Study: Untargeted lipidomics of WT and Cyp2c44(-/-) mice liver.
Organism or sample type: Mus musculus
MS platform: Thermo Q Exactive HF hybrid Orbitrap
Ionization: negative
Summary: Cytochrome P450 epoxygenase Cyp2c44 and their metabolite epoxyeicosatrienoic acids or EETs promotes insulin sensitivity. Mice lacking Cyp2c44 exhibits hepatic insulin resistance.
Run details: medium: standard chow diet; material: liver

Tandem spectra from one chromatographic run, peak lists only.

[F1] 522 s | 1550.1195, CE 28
791.5443 / 1.00
790.5409 / 0.99
283.2677 / 0.57
327.2338 / 0.27
284.2715 / 0.16
328.2373 / 0.09
140.0122 / 0.07
196.0382 / 0.07
792.5474 / 0.06
480.3102 / 0.06
229.1961 / 0.03
481.3117 / 0.02
740.5312 / 0.02
741.5194 / 0.02
462.3013 / 0.01
790.6703 / 0.01
305.2497 / 0.01
791.8957 / 0.01

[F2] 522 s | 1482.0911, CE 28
722.5140 / 1.00
303.2338 / 0.67
436.2845 / 0.13
723.5143 / 0.12
259.2433 / 0.06
418.2713 / 0.05
196.0378 / 0.04
1482.0822 / 0.03
140.0113 / 0.03
304.2367 / 0.03
748.5267 / 0.02
217.2415 / 0.02
205.1957 / 0.02
239.2386 / 0.02
722.6385 / 0.02
375.2282 / 0.02
300.9714 / 0.02
329.2467 / 0.01

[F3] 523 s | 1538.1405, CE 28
255.2333 / 1.00
281.2491 / 0.58
744.5569 / 0.23
256.2367 / 0.23
718.5409 / 0.22
745.5593 / 0.21
778.5620 / 0.20
805.5808 / 0.20
804.5787 / 0.19
719.5444 / 0.17
282.2526 / 0.16
779.5652 / 0.16
300.9771 / 0.04
480.3093 / 0.04
168.0436 / 0.04
224.0698 / 0.03
462.3033 / 0.02
1479.1307 / 0.02

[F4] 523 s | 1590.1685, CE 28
281.2491 / 1.00
279.2333 / 0.47
255.2332 / 0.38
770.5723 / 0.35
744.5554 / 0.33
830.5931 / 0.33
804.5774 / 0.30
283.2645 / 0.21
307.2648 / 0.11
168.0433 / 0.05
805.5823 / 0.04
282.2528 / 0.04
831.5945 / 0.04
256.2361 / 0.04
224.0686 / 0.03
745.5537 / 0.03
771.5715 / 0.03
480.3108 / 0.03

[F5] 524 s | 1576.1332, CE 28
790.5409 / 1.00
283.2679 / 0.36
327.2337 / 0.19
791.5441 / 0.10
1576.1350 / 0.04
480.3100 / 0.04
140.0120 / 0.04
196.0383 / 0.03
229.1965 / 0.02
790.4064 / 0.01
284.2721 / 0.01

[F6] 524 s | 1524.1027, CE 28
790.5409 / 1.00
283.2678 / 0.34
327.2339 / 0.18
791.5435 / 0.11
140.0121 / 0.03
196.0384 / 0.03
480.3128 / 0.03
1524.1003 / 0.02
229.1959 / 0.02
197.6281 / 0.01
284.2708 / 0.01
197.6477 / 0.01

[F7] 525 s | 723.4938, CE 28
283.2648 / 1.00
723.5029 / 0.60
152.9963 / 0.47
303.2340 / 0.46
78.9587 / 0.31
279.2332 / 0.21
419.2584 / 0.18
304.2371 / 0.15
300.9411 / 0.07
439.2261 / 0.07
437.2699 / 0.06
284.2700 / 0.06
300.9814 / 0.06
438.3027 / 0.05
259.2435 / 0.04
96.9703 / 0.04
436.2835 / 0.04
160.9654 / 0.03

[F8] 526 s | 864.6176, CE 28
804.5926 / 1.00
327.2340 / 0.39
152.9960 / 0.25
78.9588 / 0.24
281.2484 / 0.18
283.2655 / 0.18
494.3625 / 0.17
241.0114 / 0.16
300.9723 / 0.15
283.2404 / 0.15
805.5911 / 0.13
284.2676 / 0.12
311.2940 / 0.12
282.2525 / 0.11
312.2970 / 0.09
777.5328 / 0.07
337.3110 / 0.05
297.0394 / 0.04

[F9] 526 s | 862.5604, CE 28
311.2965 / 1.00
152.9962 / 0.46
862.5655 / 0.44
281.2493 / 0.39
283.2659 / 0.38
78.9587 / 0.33
241.0123 / 0.21
775.5295 / 0.20
300.9831 / 0.11
327.2328 / 0.10
802.5711 / 0.08
447.2852 / 0.07
776.5228 / 0.07
312.2993 / 0.06
96.9697 / 0.05
419.2589 / 0.05
465.2968 / 0.05
223.0011 / 0.04

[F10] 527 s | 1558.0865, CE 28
790.5405 / 1.00
766.5405 / 0.72
283.2663 / 0.68
303.2336 / 0.45
327.2339 / 0.18
791.5436 / 0.09
767.5457 / 0.07
480.3098 / 0.07
140.0118 / 0.06
259.2428 / 0.06
196.0382 / 0.05
284.2696 / 0.04
304.2375 / 0.03
300.9658 / 0.03
768.5450 / 0.01
279.2330 / 0.01
229.1957 / 0.01
462.2973 / 0.01

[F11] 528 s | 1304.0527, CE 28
767.5443 / 1.00
766.5403 / 0.88
303.2338 / 0.67
283.2649 / 0.51
304.2368 / 0.21
284.2681 / 0.14
768.5477 / 0.07
259.2435 / 0.06
196.0380 / 0.05
140.0119 / 0.05
480.3084 / 0.04
260.2465 / 0.03
300.9494 / 0.03
481.3155 / 0.02
205.1955 / 0.02
766.7704 / 0.02
303.2702 / 0.01
1029.1458 / 0.01

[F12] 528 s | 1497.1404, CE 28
303.2336 / 1.00
766.5403 / 0.84
767.5436 / 0.75
283.2647 / 0.73
304.2371 / 0.30
284.2682 / 0.21
259.2431 / 0.11
140.0120 / 0.07
480.3118 / 0.06
196.0380 / 0.06
279.2338 / 0.05
768.5502 / 0.05
300.9679 / 0.04
481.3149 / 0.03
205.1967 / 0.03
260.2473 / 0.02
152.9964 / 0.02
284.3014 / 0.02

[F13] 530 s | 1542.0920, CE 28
775.5493 / 1.00
767.5435 / 0.89
774.5457 / 0.89
766.5403 / 0.84
303.2338 / 0.77
283.2675 / 0.62
304.2366 / 0.28
327.2332 / 0.25
284.2710 / 0.21
768.5477 / 0.17
279.2334 / 0.16
464.3161 / 0.15
196.0382 / 0.14
140.0125 / 0.11
281.2493 / 0.09
328.2363 / 0.08
742.5339 / 0.08
776.5514 / 0.08

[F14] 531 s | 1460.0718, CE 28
279.2333 / 1.00
742.5405 / 0.91
281.2490 / 0.81
716.5241 / 0.68
283.2648 / 0.42
255.2330 / 0.32
743.5440 / 0.10
717.5262 / 0.07
140.0123 / 0.05
280.2376 / 0.05
196.0377 / 0.05
480.3090 / 0.04
282.2522 / 0.03
253.2170 / 0.03
307.2647 / 0.02
452.2799 / 0.02
742.3851 / 0.02
256.2361 / 0.02

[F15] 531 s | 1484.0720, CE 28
766.5400 / 1.00
281.2489 / 0.58
303.2335 / 0.57
716.5249 / 0.47
283.2644 / 0.41
255.2331 / 0.21
767.5455 / 0.13
279.2329 / 0.06
300.9681 / 0.06
259.2431 / 0.05
140.0119 / 0.05
196.0376 / 0.04
304.2358 / 0.04
480.3083 / 0.04
717.5280 / 0.04
1455.8763 / 0.04
742.5391 / 0.03
280.2375 / 0.03

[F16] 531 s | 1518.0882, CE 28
279.2333 / 1.00
774.5453 / 0.74
742.5397 / 0.61
283.2669 / 0.40
743.5439 / 0.33
280.2367 / 0.22
327.2334 / 0.15
744.5441 / 0.12
766.5410 / 0.12
464.3138 / 0.10
284.2687 / 0.09
750.5460 / 0.08
303.2332 / 0.08
775.5497 / 0.07
281.2449 / 0.07
140.0122 / 0.07
196.0383 / 0.06
331.2654 / 0.06

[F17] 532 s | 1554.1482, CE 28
279.2334 / 1.00
742.5405 / 0.80
283.2647 / 0.44
743.5432 / 0.09
1554.1530 / 0.08
305.2493 / 0.06
280.2371 / 0.06
768.5516 / 0.05
281.2499 / 0.05
140.0124 / 0.04
284.2687 / 0.03
303.2333 / 0.03
480.3100 / 0.03
196.0378 / 0.03
780.5561 / 0.02
716.5263 / 0.02
255.2336 / 0.02
767.5415 / 0.02

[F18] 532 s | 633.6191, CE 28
633.6196 / 1.00
212.7750 / 0.01

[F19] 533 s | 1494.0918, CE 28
279.2333 / 1.00
750.5447 / 0.99
742.5402 / 0.83
303.2336 / 0.62
283.2647 / 0.38
464.3147 / 0.14
751.5480 / 0.13
743.5457 / 0.11
196.0379 / 0.07
140.0119 / 0.07
259.2433 / 0.06
331.2649 / 0.06
446.3055 / 0.05
280.2377 / 0.04
776.5635 / 0.04
480.3115 / 0.03
304.2374 / 0.03
281.2481 / 0.02

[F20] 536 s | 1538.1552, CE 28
750.5451 / 1.00
303.2336 / 0.68
464.3145 / 0.13
751.5482 / 0.10
259.2433 / 0.07
446.3044 / 0.06
1538.1638 / 0.05
196.0383 / 0.04
281.2495 / 0.03
140.0120 / 0.03
304.2367 / 0.03
267.2697 / 0.03
283.2664 / 0.02
700.5311 / 0.02
776.5624 / 0.02
205.1965 / 0.02
818.5681 / 0.01
279.2340 / 0.01

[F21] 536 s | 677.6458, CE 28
677.6461 / 1.00
659.6392 / 0.14
615.6452 / 0.10
255.2341 / 0.06
300.9804 / 0.03
660.6321 / 0.03
256.2341 / 0.03
300.9401 / 0.02
650.7847 / 0.02
94.1319 / 0.02
608.8288 / 0.02
107.9758 / 0.01
582.8227 / 0.01

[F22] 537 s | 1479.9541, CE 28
279.2334 / 1.00
1479.9532 / 0.70
152.9961 / 0.38
280.2365 / 0.11
311.2234 / 0.11
415.2249 / 0.09
433.2358 / 0.06
727.4611 / 0.05
300.9746 / 0.04
695.4639 / 0.03
447.2160 / 0.02
293.2109 / 0.02
171.1027 / 0.02
153.9987 / 0.01
465.2245 / 0.01
281.2457 / 0.01
416.2274 / 0.01
171.0070 / 0.01

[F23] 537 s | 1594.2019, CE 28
281.2490 / 1.00
255.2332 / 0.85
283.2646 / 0.78
772.5875 / 0.56
832.6088 / 0.54
806.5925 / 0.52
746.5718 / 0.49
833.6109 / 0.07
508.3413 / 0.07
168.0433 / 0.06
807.5973 / 0.05
773.5879 / 0.05
224.0696 / 0.04
747.5757 / 0.04
282.2520 / 0.04
256.2370 / 0.03
309.2813 / 0.03
1534.1960 / 0.03

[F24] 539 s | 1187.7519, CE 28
152.9961 / 1.00
1187.7526 / 0.89
279.2333 / 0.59
281.2489 / 0.25
433.2365 / 0.13
415.2263 / 0.07
280.2366 / 0.04
96.9699 / 0.04
697.4824 / 0.04
171.0066 / 0.03
131.9718 / 0.03
282.2523 / 0.02
417.2406 / 0.01
489.2616 / 0.01
435.2528 / 0.01

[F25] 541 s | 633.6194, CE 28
633.6195 / 1.00
300.9580 / 0.02
154.1157 / 0.01
222.7740 / 0.01
73.0134 / 0.01
83.9980 / 0.01

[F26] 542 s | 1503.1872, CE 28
281.2491 / 1.00
744.5561 / 0.58
283.2647 / 0.41
1503.1926 / 0.24
309.2805 / 0.07
255.2333 / 0.07
745.5602 / 0.05
282.2526 / 0.05
140.0121 / 0.04
279.2340 / 0.03
480.3087 / 0.02
196.0383 / 0.02
743.6125 / 0.02
718.5421 / 0.02
300.9616 / 0.02
284.2684 / 0.02

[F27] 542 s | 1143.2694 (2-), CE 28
743.6082 / 1.00
744.6114 / 0.44
1482.9091 / 0.33
1483.9091 / 0.32
168.0433 / 0.25
803.6295 / 0.23
306.0840 / 0.16
804.6332 / 0.12
1484.9056 / 0.12
745.6148 / 0.07
805.6301 / 0.02
1175.8157 / 0.02
158.0459 / 0.02
307.0864 / 0.02
279.2332 / 0.02
648.6331 / 0.02
1176.8054 / 0.02
262.0913 / 0.02

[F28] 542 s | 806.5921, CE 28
746.6130 / 1.00
255.2334 / 0.88
78.9587 / 0.76
806.6005 / 0.73
168.0434 / 0.58
283.2659 / 0.45
745.6157 / 0.38
328.2369 / 0.15
169.0472 / 0.14
170.0476 / 0.11
744.6143 / 0.11
327.2333 / 0.10
59.0142 / 0.09
747.5846 / 0.08
80.9630 / 0.07
256.2354 / 0.07
331.2645 / 0.07
329.2401 / 0.07

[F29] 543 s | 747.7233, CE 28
747.7200 / 1.00
59.0141 / 0.59
282.2527 / 0.19
283.2582 / 0.17
281.2491 / 0.16
255.2337 / 0.10
78.9586 / 0.09
284.2677 / 0.09
285.2697 / 0.05
689.6849 / 0.04
687.5426 / 0.04
729.7103 / 0.03
168.0431 / 0.02
83.0801 / 0.02
256.2380 / 0.02
140.0121 / 0.02
311.2919 / 0.02
83.0862 / 0.01

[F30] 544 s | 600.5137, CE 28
600.5146 / 1.00
217.2258 / 0.23
300.9734 / 0.19
382.9729 / 0.15

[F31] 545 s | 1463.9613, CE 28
279.2333 / 1.00
1463.9595 / 0.81
152.9961 / 0.43
295.2284 / 0.21
280.2368 / 0.09
415.2266 / 0.09
277.2177 / 0.06
431.2204 / 0.06
433.2364 / 0.04
711.4632 / 0.04
293.2127 / 0.04
695.4671 / 0.03
171.1031 / 0.03
449.2330 / 0.02
294.2172 / 0.02
416.2290 / 0.01
195.1392 / 0.01
300.9567 / 0.01

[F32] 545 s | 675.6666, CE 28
675.6664 / 1.00
75.0736 / 0.03
75.0791 / 0.01
168.9117 / 0.01

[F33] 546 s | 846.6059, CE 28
786.6396 / 1.00
339.3276 / 0.96
846.6037 / 0.88
78.9587 / 0.79
168.0434 / 0.58
327.2338 / 0.47
785.6439 / 0.45
281.2489 / 0.42
279.2335 / 0.35
280.2369 / 0.32
787.6287 / 0.25
59.0141 / 0.16
295.2650 / 0.16
283.2380 / 0.15
297.2802 / 0.15
140.0124 / 0.11
303.2337 / 0.11
340.3310 / 0.10

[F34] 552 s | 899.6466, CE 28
112.9860 / 1.00
68.9949 / 0.33
899.6477 / 0.12
78.9586 / 0.11
125.0014 / 0.08
488.3467 / 0.06
771.6365 / 0.04
726.5800 / 0.04
96.9699 / 0.04
700.5696 / 0.03
168.0432 / 0.02
785.6515 / 0.02
727.5877 / 0.01
182.0588 / 0.01

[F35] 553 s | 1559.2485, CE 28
309.2807 / 1.00
772.5864 / 0.51
283.2646 / 0.36
1559.2561 / 0.27
771.6381 / 0.16
281.2493 / 0.08
168.0433 / 0.07
311.2962 / 0.07
140.0117 / 0.04
773.5869 / 0.04
300.9491 / 0.04
196.0378 / 0.03
310.2838 / 0.03
480.3117 / 0.03
770.6288 / 0.02
284.2680 / 0.02
300.9908 / 0.01
746.5733 / 0.01

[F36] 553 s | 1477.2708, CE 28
771.6395 / 1.00
772.6423 / 0.98
168.0434 / 0.54
831.6605 / 0.23
832.6651 / 0.23
773.6497 / 0.09
798.6617 / 0.05
797.6498 / 0.04
169.0465 / 0.04
217.2355 / 0.03
1399.2491 / 0.03

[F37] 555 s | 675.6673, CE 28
675.6665 / 1.00
300.9482 / 0.04
300.9893 / 0.02
75.0740 / 0.02
438.0710 / 0.01

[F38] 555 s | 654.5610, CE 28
654.5585 / 1.00
61.9882 / 0.87
300.9582 / 0.39
256.2402 / 0.06
355.3186 / 0.06
477.1028 / 0.05
159.9063 / 0.05
112.1499 / 0.05
494.5119 / 0.05
128.9911 / 0.05
303.3764 / 0.05

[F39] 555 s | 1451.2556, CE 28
771.6389 / 1.00
772.6432 / 0.89
168.0434 / 0.60
832.6633 / 0.28
831.6602 / 0.27
300.9741 / 0.09
283.2646 / 0.07
773.6420 / 0.06
152.9959 / 0.06
255.2341 / 0.05
771.7993 / 0.04
279.2342 / 0.04
833.6732 / 0.03
798.6469 / 0.03
551.9704 / 0.03
1088.1980 / 0.03
256.0790 / 0.03
553.5980 / 0.03

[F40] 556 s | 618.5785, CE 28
618.5836 / 1.00
364.3596 / 0.74
321.3172 / 0.21
235.2070 / 0.21
338.3441 / 0.13
261.2224 / 0.11
339.3269 / 0.10
380.3550 / 0.08
588.5729 / 0.08
570.5607 / 0.06
365.3633 / 0.06
586.5571 / 0.05
362.3443 / 0.05
264.2339 / 0.03
266.2492 / 0.03
237.2225 / 0.02
300.9534 / 0.02
337.3492 / 0.01

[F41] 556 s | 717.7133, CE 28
717.7142 / 1.00
79.7457 / 0.03
79.7517 / 0.01
241.2183 / 0.01

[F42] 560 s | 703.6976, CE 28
703.6988 / 1.00
658.6130 / 0.09
61.9881 / 0.02
255.2337 / 0.02
300.9474 / 0.02
300.9886 / 0.02
404.3900 / 0.02
402.3763 / 0.02
283.2657 / 0.01
659.6701 / 0.01
497.5393 / 0.01

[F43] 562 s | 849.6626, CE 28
799.6716 / 1.00
168.0434 / 0.64
78.9587 / 0.61
800.6740 / 0.19
789.6765 / 0.18
849.6602 / 0.07
788.6736 / 0.05
790.5402 / 0.03
300.9465 / 0.02
303.2332 / 0.02
799.8132 / 0.02
367.3570 / 0.02
169.0470 / 0.02
300.9866 / 0.01
96.9701 / 0.01

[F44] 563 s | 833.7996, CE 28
773.6467 / 1.00
815.7861 / 0.68
78.9587 / 0.50
168.0435 / 0.45
283.2648 / 0.34
59.0141 / 0.26
774.6473 / 0.24
799.7894 / 0.20
152.9960 / 0.14
816.7801 / 0.13
775.7780 / 0.13
217.2205 / 0.12
300.9585 / 0.11
282.2533 / 0.10
772.6434 / 0.09
272.0501 / 0.08
185.8482 / 0.08
336.8354 / 0.07

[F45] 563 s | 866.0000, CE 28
300.9615 / 1.00
743.6611 / 0.16
805.6747 / 0.15
424.2490 / 0.14
166.0002 / 0.13
205.1920 / 0.12
205.1686 / 0.12
329.9279 / 0.12
64.9777 / 0.11
149.0325 / 0.10

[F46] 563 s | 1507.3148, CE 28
799.6713 / 1.00
168.0433 / 0.35
859.6929 / 0.30
800.6749 / 0.13
860.6964 / 0.05
300.9560 / 0.01

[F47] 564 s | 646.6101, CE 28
646.6151 / 1.00
390.3752 / 0.81
237.2227 / 0.23
347.3327 / 0.21
364.3596 / 0.15
263.2383 / 0.13
365.3424 / 0.10
406.3698 / 0.09
391.3782 / 0.09
616.6044 / 0.07
598.5938 / 0.07
614.5884 / 0.05
266.2492 / 0.04
392.3904 / 0.03
268.2650 / 0.03
348.3367 / 0.02
235.2072 / 0.02
238.2263 / 0.01

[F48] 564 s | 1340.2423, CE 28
646.6146 / 1.00
692.6198 / 0.57
390.3753 / 0.26
647.6183 / 0.11
693.6257 / 0.08
718.7204 / 0.07
717.7120 / 0.07
347.3318 / 0.06
616.6013 / 0.06
263.2375 / 0.05
237.2217 / 0.05
300.9467 / 0.04
364.3585 / 0.03
406.3691 / 0.03
598.5920 / 0.02
391.3707 / 0.02
266.2469 / 0.02
199.9320 / 0.02

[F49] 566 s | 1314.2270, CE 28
646.6135 / 1.00
620.6001 / 0.75
692.6191 / 0.58
666.6063 / 0.54
364.3594 / 0.21
390.3743 / 0.20
300.9444 / 0.14
647.6156 / 0.13
621.5986 / 0.12
237.2220 / 0.10
667.6045 / 0.10
300.9882 / 0.09
263.2367 / 0.09
392.3877 / 0.08
693.6215 / 0.07
616.6003 / 0.07
321.3147 / 0.06
338.3450 / 0.05

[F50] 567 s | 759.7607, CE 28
759.7612 / 1.00
112.9860 / 0.05
139.0073 / 0.04
68.9949 / 0.02
189.9341 / 0.01

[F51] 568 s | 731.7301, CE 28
731.7295 / 1.00
300.9673 / 0.06
160.9745 / 0.01
520.2480 / 0.01
124.0072 / 0.01

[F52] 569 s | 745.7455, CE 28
745.7455 / 1.00
300.9515 / 0.05
255.2337 / 0.04
281.2497 / 0.03
82.8659 / 0.02
447.3635 / 0.01
279.2372 / 0.01
520.9556 / 0.01
102.9456 / 0.01

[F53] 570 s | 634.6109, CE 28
634.6151 / 1.00
378.3749 / 0.63
335.3329 / 0.19
237.2227 / 0.17
392.3914 / 0.13
352.3594 / 0.12
263.2382 / 0.10
353.3420 / 0.07
604.6042 / 0.07
394.3698 / 0.07
586.5943 / 0.06
379.3780 / 0.06
602.5886 / 0.05
349.3484 / 0.04
223.2070 / 0.03
266.2490 / 0.03
366.3751 / 0.03
351.3643 / 0.02

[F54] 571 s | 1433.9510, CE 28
279.2332 / 1.00
1433.9508 / 0.81
152.9960 / 0.40
265.2173 / 0.34
415.2271 / 0.07
300.9726 / 0.05
433.2373 / 0.05
280.2356 / 0.04
681.4471 / 0.04
419.2191 / 0.03
695.4706 / 0.03
401.2096 / 0.02
134.9856 / 0.02
281.2503 / 0.02
267.2322 / 0.02
277.2177 / 0.01
266.2200 / 0.01
263.2014 / 0.01

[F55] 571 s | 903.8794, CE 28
903.8761 / 1.00
843.8545 / 0.30
300.9558 / 0.23
844.8530 / 0.07
857.8331 / 0.06
841.8643 / 0.04
272.0592 / 0.04

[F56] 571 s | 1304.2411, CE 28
300.9483 / 1.00
300.9885 / 0.78
940.4187 / 0.48
279.2345 / 0.44
329.2337 / 0.38
412.0407 / 0.38
120.0579 / 0.36
98.0330 / 0.36

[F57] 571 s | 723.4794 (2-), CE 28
279.2332 / 1.00
723.4797 / 0.21
280.2366 / 0.13
152.9961 / 0.09
415.2260 / 0.07
1167.7256 / 0.04
592.3636 / 0.03
1168.7291 / 0.02
592.8646 / 0.01
416.2306 / 0.01

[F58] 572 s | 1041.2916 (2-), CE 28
279.2332 / 1.00
723.9809 / 0.35
723.4800 / 0.32
280.2366 / 0.17
724.4818 / 0.12
152.9961 / 0.08
415.2261 / 0.08
1167.7242 / 0.02
724.9811 / 0.02
416.2296 / 0.02
281.2400 / 0.02
1168.7306 / 0.01
592.3619 / 0.01

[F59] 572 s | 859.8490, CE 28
799.6709 / 1.00
859.8505 / 0.72
168.0435 / 0.64
78.9588 / 0.57
800.6719 / 0.29
300.9583 / 0.12
813.8448 / 0.08
801.8016 / 0.05
457.3516 / 0.03
489.9277 / 0.03
463.8908 / 0.03
357.6761 / 0.03
192.9724 / 0.03
799.8140 / 0.02

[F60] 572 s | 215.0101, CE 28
215.0101 / 1.00
171.1025 / 0.03
197.1180 / 0.03
59.0140 / 0.03
106.9812 / 0.02
153.1290 / 0.02
73.0289 / 0.01
57.0348 / 0.01
171.0206 / 0.01
113.0616 / 0.01
78.9745 / 0.01

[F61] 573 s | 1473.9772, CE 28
279.2333 / 1.00
1473.9818 / 0.68
152.9961 / 0.36
305.2494 / 0.18
415.2263 / 0.09
280.2366 / 0.07
433.2368 / 0.05
695.4670 / 0.03
721.4813 / 0.03
277.2179 / 0.01

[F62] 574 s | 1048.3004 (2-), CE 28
279.2332 / 1.00
723.9809 / 0.31
723.4797 / 0.30
280.2365 / 0.18
724.4820 / 0.11
152.9961 / 0.09
415.2262 / 0.07
1167.7231 / 0.02
724.9794 / 0.02
416.2296 / 0.01
281.2414 / 0.01
1168.7247 / 0.01

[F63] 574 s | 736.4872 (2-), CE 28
279.2333 / 1.00
305.2493 / 0.30
736.4891 / 0.29
280.2370 / 0.15
152.9960 / 0.13
415.2258 / 0.07
306.2522 / 0.05
1193.7448 / 0.03
605.3731 / 0.03
1194.7583 / 0.02
300.9792 / 0.02
441.2423 / 0.02
1167.7234 / 0.02
1168.7473 / 0.02
592.3677 / 0.02
300.9393 / 0.02
277.2172 / 0.01
605.8760 / 0.01

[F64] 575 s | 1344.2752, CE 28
648.6304 / 1.00
649.6342 / 0.90
694.6357 / 0.68
695.6393 / 0.62
392.3903 / 0.35
393.3948 / 0.16
237.2229 / 0.10
349.3500 / 0.10
263.2372 / 0.07
300.9552 / 0.07
366.3725 / 0.07
696.6368 / 0.06
650.6358 / 0.06
617.6089 / 0.06
619.6216 / 0.06
408.3853 / 0.06
618.6161 / 0.05
350.3516 / 0.05

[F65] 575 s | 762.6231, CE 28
112.9860 / 1.00
68.9949 / 0.46
255.2333 / 0.05
300.9568 / 0.03
327.2339 / 0.03
283.2442 / 0.01

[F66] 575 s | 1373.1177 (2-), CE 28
279.2333 / 1.00
723.4797 / 0.43
723.9805 / 0.36
280.2366 / 0.16
724.4812 / 0.11
415.2263 / 0.10
1048.7979 / 0.03
1048.2974 / 0.02
1049.3018 / 0.02
416.2296 / 0.02
724.9803 / 0.02
1167.7328 / 0.01
281.2445 / 0.01

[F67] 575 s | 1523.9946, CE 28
279.2332 / 1.00
152.9961 / 0.51
280.2370 / 0.23
307.2652 / 0.22
415.2263 / 0.08
308.2672 / 0.06
433.2356 / 0.04
327.2332 / 0.04
169.4423 / 0.03
283.2429 / 0.03
281.2474 / 0.03
874.8618 / 0.03
724.4926 / 0.02
743.4611 / 0.02
300.9464 / 0.02
416.2273 / 0.02
723.5067 / 0.02
153.9995 / 0.02

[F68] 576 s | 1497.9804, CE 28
279.2332 / 1.00
1497.9819 / 0.80
152.9961 / 0.43
281.2488 / 0.26
415.2263 / 0.09
433.2367 / 0.05
327.2332 / 0.05
280.2366 / 0.04
697.4815 / 0.03
743.4667 / 0.03
283.2422 / 0.03
417.2394 / 0.02
300.9437 / 0.01
300.9877 / 0.01
282.2516 / 0.01

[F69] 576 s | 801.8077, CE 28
801.8098 / 1.00
279.2332 / 0.96
255.2335 / 0.41
742.5386 / 0.39
743.5459 / 0.13
300.9778 / 0.09
280.2365 / 0.08
300.9422 / 0.05
78.9588 / 0.05
168.0439 / 0.04
245.7395 / 0.04
511.2694 / 0.03
61.0068 / 0.03
560.8279 / 0.03
545.3569 / 0.03

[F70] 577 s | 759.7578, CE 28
759.7609 / 1.00
300.9494 / 0.08
259.2522 / 0.02
95.9381 / 0.02
279.8558 / 0.02
128.8859 / 0.02

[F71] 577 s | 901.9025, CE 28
901.8932 / 1.00
843.8542 / 0.61
883.8881 / 0.24
844.8577 / 0.10
73.0289 / 0.07
841.7161 / 0.05
884.8831 / 0.04
78.9586 / 0.04
168.0432 / 0.04
841.8604 / 0.03
842.7061 / 0.02
857.8721 / 0.02
281.2489 / 0.02
217.2263 / 0.02
154.8128 / 0.01
270.9780 / 0.01
75.0311 / 0.01

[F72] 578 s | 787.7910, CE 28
787.7921 / 1.00
300.9607 / 0.11
139.0074 / 0.07
281.2469 / 0.03
121.1369 / 0.03
495.2727 / 0.03
259.9837 / 0.02
544.9576 / 0.02
65.9502 / 0.02
655.1799 / 0.02

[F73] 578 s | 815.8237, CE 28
815.8222 / 1.00
300.9804 / 0.03
773.7780 / 0.02
300.9432 / 0.02
337.3136 / 0.02
166.0170 / 0.01
106.8753 / 0.01
94.1002 / 0.01

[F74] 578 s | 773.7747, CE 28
773.7766 / 1.00
217.2178 / 0.04
300.9647 / 0.03
83.9703 / 0.03
184.9473 / 0.03
80.0650 / 0.03
416.6753 / 0.03
64.9721 / 0.03
